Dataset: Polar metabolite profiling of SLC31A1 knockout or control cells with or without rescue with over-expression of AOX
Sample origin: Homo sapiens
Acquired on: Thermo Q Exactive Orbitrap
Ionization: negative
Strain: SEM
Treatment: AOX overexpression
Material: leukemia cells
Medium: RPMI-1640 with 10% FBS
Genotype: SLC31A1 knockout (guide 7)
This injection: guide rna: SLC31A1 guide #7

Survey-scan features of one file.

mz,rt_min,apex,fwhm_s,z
94.981,0.46,2.8e6,10,-
94.981,0.65,2.9e6,7,-
94.981,1.01,2.9e6,9,-
94.981,1.35,3.0e6,8,-
885.557,1.50,3.5e6,9,1
283.265,1.54,4.1e6,9,1
255.233,1.55,5.5e6,10,1
333.014,1.57,1.2e7,10,1
306.986,1.57,9.8e6,9,1
350.976,1.57,6.3e6,9,1
332.006,1.57,1.9e6,10,-
364.988,1.57,1.7e6,10,1
422.997,1.57,1.1e8,9,1
379.007,1.57,1.1e8,10,1
226.018,1.57,3.6e7,9,1
153.997,1.57,2.7e7,12,1
242.013,1.57,6.3e6,9,1
847.008,1.57,5.6e6,7,1
152.989,1.57,2.2e6,12,-
347.035,1.57,1.8e6,9,1
293.176,1.62,1.8e6,9,1
374.246,1.64,2.0e6,10,-
820.576,1.72,1.9e6,33,-
94.981,1.75,3.3e6,21,-
847.008,1.87,2.9e6,15,1
547.963,1.89,2.5e6,18,-
157.124,2.04,1.8e6,51,-
94.981,2.14,3.3e6,15,-
138.020,2.19,1.9e6,7,-
646.989,2.21,5.1e6,15,1
155.986,2.26,5.9e6,15,1
161.036,2.26,1.9e6,13,1
129.056,2.29,2.2e6,10,1
135.057,2.31,4.1e7,7,1
165.067,2.31,2.2e6,19,1
237.052,2.31,1.9e6,13,1
120.999,2.49,1.5e7,78,1
170.002,2.49,5.6e6,17,1
150.990,2.49,2.5e6,73,-
178.992,2.51,6.6e7,75,-
222.982,2.54,1.5e7,57,-
446.972,2.54,1.5e7,51,1
193.008,2.54,1.5e7,187,-
150.002,2.54,5.7e6,81,-
164.989,2.54,4.0e6,152,-
122.007,2.54,3.6e6,72,1
147.020,2.54,3.2e6,75,-
138.020,2.54,2.6e6,33,-
148.994,2.64,5.6e7,81,1
94.981,2.64,3.3e6,8,-
161.990,2.64,2.1e6,75,-
179.996,2.74,5.1e6,73,-
180.988,2.74,2.9e6,72,-
94.981,2.79,3.4e6,12,-
458.910,2.94,1.5e7,30,1
169.992,2.94,7.9e6,57,-
410.961,2.94,6.1e6,25,-
170.010,2.94,2.6e6,25,-
381.970,2.94,2.6e6,31,-
460.905,2.99,2.4e6,33,-
126.968,3.02,6.5e6,4,-
94.981,3.02,3.5e6,13,-
126.968,3.12,9.2e6,7,-
110.991,3.12,3.8e6,6,-
124.994,3.12,3.2e6,12,-
338.958,3.17,7.1e6,34,-
153.993,3.17,3.0e6,15,1
426.938,3.19,1.4e8,31,1
292.965,3.19,8.9e6,52,-
365.976,3.19,6.4e6,32,1
129.019,3.19,3.2e6,12,-
124.994,3.22,4.2e6,6,-
122.991,3.26,1.7e7,15,-
185.965,3.26,4.1e6,64,-
155.967,3.26,2.0e6,67,-
129.019,3.29,1.9e7,7,1
142.963,3.29,1.9e6,52,-
126.968,3.31,1.1e7,6,-
101.024,3.31,2.6e6,13,-
111.009,3.31,2.1e6,19,-
154.963,3.34,2.6e7,68,-
228.951,3.34,8.4e6,45,1
124.994,3.36,5.9e6,9,-
382.948,3.36,2.9e6,61,-
153.993,3.39,7.6e6,13,-
289.954,3.39,2.4e6,52,-
99.009,3.39,1.9e6,15,-
184.961,3.41,5.9e7,71,-
123.999,3.41,3.3e6,7,-
257.875,3.41,1.9e6,7,-
122.991,3.44,3.8e7,18,-
94.996,3.46,2.3e6,16,-
175.982,3.49,2.0e6,9,-
197.481,3.49,1.6e6,18,-
186.957,3.51,6.0e6,62,-
123.999,3.51,4.2e6,6,-
258.092,3.51,3.4e6,5,-
110.991,3.54,2.2e7,19,-
257.954,3.56,5.7e6,12,-
306.967,3.56,2.1e6,13,-
153.993,3.58,9.6e6,6,-
106.996,3.61,3.6e6,18,-
307.003,3.61,2.1e6,7,-
258.010,3.63,5.5e6,16,-
151.981,3.66,6.2e6,34,-
394.760,3.66,2.5e6,16,-
395.035,3.70,2.5e6,12,-
106.996,3.71,4.4e6,15,-
243.985,3.71,1.7e6,22,-
306.956,3.73,1.7e6,6,-
395.178,3.73,2.9e6,12,-
395.170,3.75,1.7e6,15,-
258.093,3.76,5.0e6,17,-
822.914,3.76,4.3e6,62,-
395.000,3.76,3.6e6,13,-
156.959,3.76,3.0e6,59,-
87.996,3.76,2.3e6,7,-
262.984,3.76,2.1e6,25,-
394.747,3.76,2.0e6,9,-
175.486,3.78,2.5e6,13,-
197.481,3.78,1.8e6,6,-
205.974,3.81,2.2e6,28,-
138.991,3.81,2.1e6,6,-
184.023,3.81,1.6e6,7,-
277.991,3.86,2.8e6,16,-
112.987,3.86,1.9e6,21,-
188.984,3.86,1.7e6,19,-
234.970,3.86,1.6e6,9,-
258.010,3.88,7.1e6,21,-
257.993,3.88,1.5e7,25,-
394.987,3.88,6.4e6,9,-
257.873,3.88,5.6e6,27,-
307.003,3.88,2.9e6,15,-
394.759,3.88,2.8e6,9,-
111.994,3.88,2.1e6,38,-
394.897,3.90,2.6e6,9,-
177.979,3.91,2.9e6,30,-
87.996,3.91,1.8e6,9,-
306.956,3.92,1.6e6,7,-
257.995,3.93,1.6e7,44,-
257.970,3.93,1.4e7,25,-
257.963,3.93,5.5e6,6,-
154.996,3.93,2.5e6,21,-
110.991,3.95,3.1e7,18,-
258.026,3.95,2.0e6,37,-
395.035,3.97,2.8e6,12,-
153.993,3.98,1.1e7,7,-
87.996,3.98,2.6e6,6,-
175.982,3.98,2.1e6,16,-
258.092,4.00,5.7e6,6,-
395.173,4.00,3.6e6,9,-
94.996,4.00,3.3e6,10,-
154.995,4.00,2.5e6,19,-
395.000,4.03,3.6e6,18,-
197.977,4.03,2.3e6,7,-
215.988,4.03,2.2e6,22,-
184.023,4.03,2.0e6,13,-
394.881,4.05,2.0e6,6,-
135.986,4.05,7.4e6,114,-
189.992,4.05,2.4e6,10,-
795.941,4.05,1.8e6,13,-
394.924,4.07,7.6e6,7,-
153.993,4.08,1.1e7,10,-
201.002,4.08,1.7e6,31,-
194.011,4.08,1.7e6,9,-
122.991,4.10,5.1e7,6,-
124.994,4.10,1.2e7,110,-
87.996,4.13,3.5e6,9,-
234.985,4.13,1.8e6,7,-
258.010,4.15,8.3e6,19,-
122.991,4.15,5.5e7,27,-
188.984,4.15,1.8e6,7,-
175.025,4.15,1.6e6,16,-
151.981,4.18,6.9e6,25,-
394.931,4.18,4.8e6,27,-
124.987,4.18,3.6e6,107,-
394.759,4.18,3.4e6,4,-
197.481,4.18,2.7e6,7,-
257.937,4.18,2.4e6,36,-
189.979,4.18,1.9e6,10,-
138.968,4.18,1.9e6,49,-
112.987,4.18,1.9e6,24,-
257.963,4.20,6.7e6,10,-
212.984,4.20,6.6e6,102,-
205.974,4.20,2.0e6,13,-
153.992,4.23,1.0e7,7,-
106.996,4.23,4.9e6,9,-
258.088,4.23,4.4e6,4,-
307.004,4.23,3.4e6,15,-
140.990,4.23,2.0e6,12,-
395.995,4.23,1.7e6,7,-
394.987,4.25,7.0e6,16,-
154.996,4.25,2.8e6,22,-
307.000,4.25,2.5e6,13,-
394.747,4.25,1.9e6,7,-
122.991,4.28,5.8e7,10,-
260.980,4.28,3.4e7,102,-
243.986,4.28,3.1e6,12,-
138.991,4.28,2.9e6,10,-
305.979,4.28,1.8e6,13,-
395.035,4.29,3.8e6,27,-
257.865,4.29,2.1e6,3,-
153.993,4.30,9.7e6,7,-
217.987,4.30,6.3e6,107,-
256.974,4.30,5.6e6,22,-
87.997,4.30,3.6e6,10,-
234.970,4.30,2.5e6,6,-
153.988,4.30,2.4e6,6,-
88.107,4.30,1.6e6,9,-
258.010,4.32,9.3e6,24,-
184.023,4.33,2.2e6,19,-
139.023,4.33,2.1e6,43,-
174.984,4.35,1.8e7,73,-
168.984,4.35,5.9e6,111,-
394.931,4.35,5.8e6,9,-
164.018,4.35,3.9e6,83,-
197.481,4.35,2.6e6,10,-
168.046,4.35,2.2e6,10,-
257.954,4.37,1.1e7,6,-
306.956,4.37,2.2e6,15,-
233.982,4.37,1.5e7,106,1
106.996,4.37,5.6e6,13,-
232.993,4.37,3.5e6,44,-
422.998,4.37,1.7e6,8,-
258.004,4.39,7.2e6,92,-
307.015,4.39,2.1e6,33,-
153.992,4.40,1.2e7,7,-
151.981,4.40,6.1e6,7,-
232.986,4.40,4.3e6,16,-
175.486,4.40,3.1e6,18,-
394.748,4.40,2.2e6,9,-
258.033,4.40,1.7e6,7,-
257.954,4.42,9.4e6,52,-
394.882,4.42,2.1e6,15,-
110.991,4.42,3.6e7,24,-
196.979,4.42,2.1e7,105,-
305.970,4.42,4.7e6,74,-
258.097,4.42,3.8e6,9,-
201.021,4.42,3.7e6,36,-
225.997,4.42,3.6e6,7,-
198.002,4.42,3.3e6,56,-
153.989,4.42,2.3e6,7,-
257.993,4.45,1.9e7,12,-
394.987,4.45,8.0e6,10,-
261.995,4.45,5.3e6,73,-
257.867,4.45,3.7e6,9,-
175.982,4.45,3.2e6,9,-
212.018,4.45,2.1e6,12,-
241.974,4.45,2.0e6,8,-
201.002,4.45,2.0e6,19,-
257.994,4.47,1.7e7,39,-
154.963,4.47,7.4e6,22,-
154.003,4.47,2.2e6,6,-
235.978,4.47,1.8e6,6,-
154.985,4.50,1.2e7,114,-
153.993,4.50,8.5e6,6,-
258.094,4.50,5.2e6,5,-
395.179,4.50,3.0e6,5,-
198.014,4.50,1.7e6,13,-
259.970,4.52,3.6e6,65,-
257.864,4.52,2.1e6,9,-
277.992,4.54,3.5e6,13,-
352.971,4.55,1.3e7,104,-
110.991,4.57,3.5e7,50,-
257.996,4.57,1.8e7,18,-
153.992,4.57,1.0e7,4,-
153.993,4.57,1.0e7,7,-
123.999,4.57,7.8e6,64,-
170.995,4.57,7.7e6,113,-
203.995,4.57,7.4e6,105,-
301.012,4.57,7.3e6,90,-
199.983,4.57,5.9e6,114,-
395.000,4.57,4.8e6,12,-
214.987,4.57,4.1e6,56,-
154.996,4.57,3.7e6,21,-
257.970,4.60,1.6e7,6,-
94.996,4.60,4.1e6,7,-
258.098,4.60,2.7e6,7,-
202.987,4.60,2.5e6,64,-
243.985,4.60,2.2e6,6,-
175.982,4.60,1.6e6,6,-
395.008,4.62,7.7e6,37,-
395.035,4.62,4.1e6,7,-
260.988,4.62,2.5e7,108,1
201.992,4.62,8.5e6,101,-
151.981,4.62,7.5e6,18,-
277.975,4.62,5.8e6,90,-
189.992,4.62,3.4e6,50,-
257.959,4.64,9.5e6,86,-
153.992,4.65,1.1e7,6,-
257.869,4.65,5.8e6,11,-
87.996,4.65,4.3e6,10,-
214.995,4.65,3.8e6,65,-
175.486,4.65,2.6e6,7,-
200.013,4.65,2.5e6,74,-
184.023,4.65,1.8e6,7,-
273.977,4.67,5.5e7,108,-
303.975,4.67,4.8e7,105,-
244.974,4.67,7.4e6,100,-
394.987,4.67,7.4e6,10,-
175.010,4.67,5.5e6,104,-
277.995,4.67,5.2e6,18,-
123.986,4.67,4.0e6,49,-
111.994,4.67,3.0e6,25,-
228.008,4.67,2.0e6,10,-
259.984,4.69,2.9e8,108,-
88.107,4.70,1.7e6,7,-
176.984,4.70,1.7e6,7,-
257.945,4.72,3.5e6,69,-
106.996,4.72,5.4e6,15,-
94.996,4.72,3.7e6,9,-
178.987,4.72,2.4e6,13,-
275.012,4.72,1.6e6,7,-
140.982,4.75,2.0e7,101,-
394.993,4.75,1.2e7,77,-
138.988,4.75,4.3e6,6,-
175.486,4.75,3.0e6,7,-
353.975,4.75,2.7e6,3,-
112.987,4.75,2.0e6,9,-
262.988,4.76,3.4e6,54,-
395.051,4.76,2.6e6,6,-
230.982,4.77,8.6e6,4,-
308.991,4.77,8.1e6,83,-
398.966,4.77,5.3e6,30,-
212.018,4.77,2.5e6,33,-
153.988,4.77,2.5e6,6,-
304.978,4.79,7.4e6,96,-
394.924,4.81,1.1e7,41,-
153.992,4.82,9.5e6,7,-
106.996,4.82,5.3e6,4,-
87.997,4.82,4.2e6,12,-
139.985,4.82,3.2e6,93,-
184.023,4.82,2.5e6,6,-
257.937,4.84,2.6e6,30,-
394.881,4.84,2.5e6,13,-
394.945,4.84,1.9e7,49,-
257.970,4.84,1.4e7,9,-
198.990,4.84,1.0e7,107,-
123.999,4.84,9.9e6,31,-
94.996,4.84,4.6e6,6,-
321.985,4.84,2.8e6,46,-
138.968,4.84,2.1e6,13,-
194.011,4.84,1.6e6,13,-
151.981,4.87,8.3e6,33,-
226.009,4.87,5.8e6,89,-
215.988,4.87,2.6e6,19,-
147.030,4.87,1.6e6,6,-
257.982,4.89,2.7e9,108,1
138.986,4.89,3.7e8,110,-
229.987,4.89,3.0e8,108,-
152.989,4.89,2.2e8,117,1
197.987,4.89,1.2e8,111,-
275.980,4.89,5.2e7,109,-
231.982,4.89,2.8e7,102,-
231.990,4.89,2.7e7,102,-
309.985,4.89,7.5e6,95,-
123.994,4.89,5.0e6,89,-
395.170,4.89,3.4e6,6,-
352.981,4.89,2.8e6,93,-
108.003,4.89,2.0e6,15,-
310.977,4.89,1.6e6,9,-
242.982,4.92,1.9e7,104,1
307.003,4.92,3.7e6,13,-
88.107,4.92,1.9e6,16,-
241.974,4.92,1.6e6,13,-
395.020,4.94,1.1e7,34,-
139.989,4.94,2.5e7,110,-
257.995,4.94,1.8e7,18,-
87.885,4.94,1.6e7,64,-
87.996,4.94,4.8e6,4,-
257.866,4.94,3.5e6,6,-
111.994,4.94,3.2e6,19,-
202.987,4.94,3.1e6,13,-
154.003,4.94,2.9e6,7,-
229.016,4.94,1.7e6,16,-
232.974,4.97,1.8e7,100,-
394.931,4.97,6.7e6,44,-
87.884,4.97,5.2e6,79,-
229.959,4.97,4.6e6,50,-
138.988,4.97,4.5e6,10,-
188.984,4.97,2.6e6,25,-
168.046,4.97,2.3e6,7,-
189.979,4.97,2.2e6,21,-
262.983,4.97,1.8e6,7,-
257.954,4.99,9.4e6,9,-
258.018,4.99,3.7e6,80,-
277.991,4.99,3.6e6,18,-
261.213,4.99,3.1e6,110,-
307.015,4.99,2.5e6,34,-
205.987,4.99,1.4e7,99,-
228.979,4.99,7.4e6,96,-
278.983,4.99,3.8e6,14,-
134.007,4.99,3.6e6,90,-
154.996,4.99,3.4e6,21,-
258.026,4.99,2.5e6,12,-
139.023,4.99,2.3e6,43,-
394.966,5.01,2.4e9,105,-
306.986,5.02,5.8e8,105,-
153.997,5.02,4.0e8,108,1
790.943,5.02,3.9e8,44,1
